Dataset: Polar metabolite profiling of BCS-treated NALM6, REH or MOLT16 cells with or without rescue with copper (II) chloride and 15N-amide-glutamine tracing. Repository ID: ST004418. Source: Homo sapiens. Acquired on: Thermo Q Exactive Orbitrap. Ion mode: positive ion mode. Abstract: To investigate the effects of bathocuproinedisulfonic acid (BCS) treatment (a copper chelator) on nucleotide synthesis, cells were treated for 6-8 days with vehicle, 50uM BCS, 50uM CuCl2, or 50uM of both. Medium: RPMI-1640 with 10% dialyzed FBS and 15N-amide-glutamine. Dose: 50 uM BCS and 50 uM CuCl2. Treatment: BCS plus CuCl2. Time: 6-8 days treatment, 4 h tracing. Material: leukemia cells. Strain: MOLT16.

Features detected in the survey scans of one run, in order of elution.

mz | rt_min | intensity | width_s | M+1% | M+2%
594.832 | 19.04 | 3.9e5 | 22 | - | -
168.954 | 19.04 | 3.6e5 | 10 | - | -
747.828 | 19.04 | 3.4e5 | 23 | - | -
678.809 | 19.04 | 3.3e5 | 26 | - | -
70.315 | 19.04 | 3.1e5 | 16 | - | -
624.328 | 19.04 | 3.1e5 | 20 | - | -
686.826 | 19.04 | 3.1e5 | 12 | - | -
79.647 | 19.04 | 3.0e5 | 26 | - | -
789.815 | 19.04 | 2.7e5 | 16 | - | -
658.800 | 19.04 | 2.4e5 | 19 | - | -
719.803 | 19.04 | 2.1e5 | 9 | - | -
765.734 | 19.04 | 1.7e5 | 9 | - | -
70.315 | 19.04 | 1.6e5 | 10 | - | -
559.854 | 19.07 | 9.4e5 | 13 | - | -
667.792 | 19.07 | 8.4e5 | 14 | - | -
128.945 | 19.07 | 8.2e5 | 26 | - | -
926.783 | 19.07 | 7.9e5 | 23 | - | -
729.790 | 19.07 | 7.7e5 | 17 | - | -
128.944 | 19.07 | 7.2e5 | 12 | - | -
590.856 | 19.07 | 7.2e5 | 19 | - | -
292.875 | 19.07 | 6.2e5 | 30 | - | -
969.774 | 19.07 | 5.1e5 | 19 | - | -
972.718 | 19.07 | 4.9e5 | 19 | - | -
613.336 | 19.07 | 4.7e5 | 16 | - | -
644.337 | 19.07 | 4.6e5 | 22 | - | -
128.937 | 19.07 | 4.1e5 | 23 | - | -
677.307 | 19.07 | 4.0e5 | 19 | - | -
728.319 | 19.07 | 3.9e5 | 23 | 84 | -
526.831 | 19.07 | 3.9e5 | 22 | - | -
72.758 | 19.07 | 3.9e5 | 26 | - | -
393.862 | 19.07 | 3.9e5 | 23 | - | -
675.334 | 19.07 | 3.7e5 | 25 | - | -
660.777 | 19.07 | 3.6e5 | 14 | - | -
938.276 | 19.07 | 3.4e5 | 10 | - | -
779.827 | 19.07 | 2.7e5 | 26 | - | -
88.978 | 19.07 | 2.0e5 | 10 | - | -
91.421 | 19.07 | 1.9e5 | 14 | - | -
687.797 | 19.09 | 8.4e5 | 22 | - | -
413.859 | 19.09 | 7.6e5 | 19 | - | -
625.784 | 19.09 | 5.9e5 | 22 | - | -
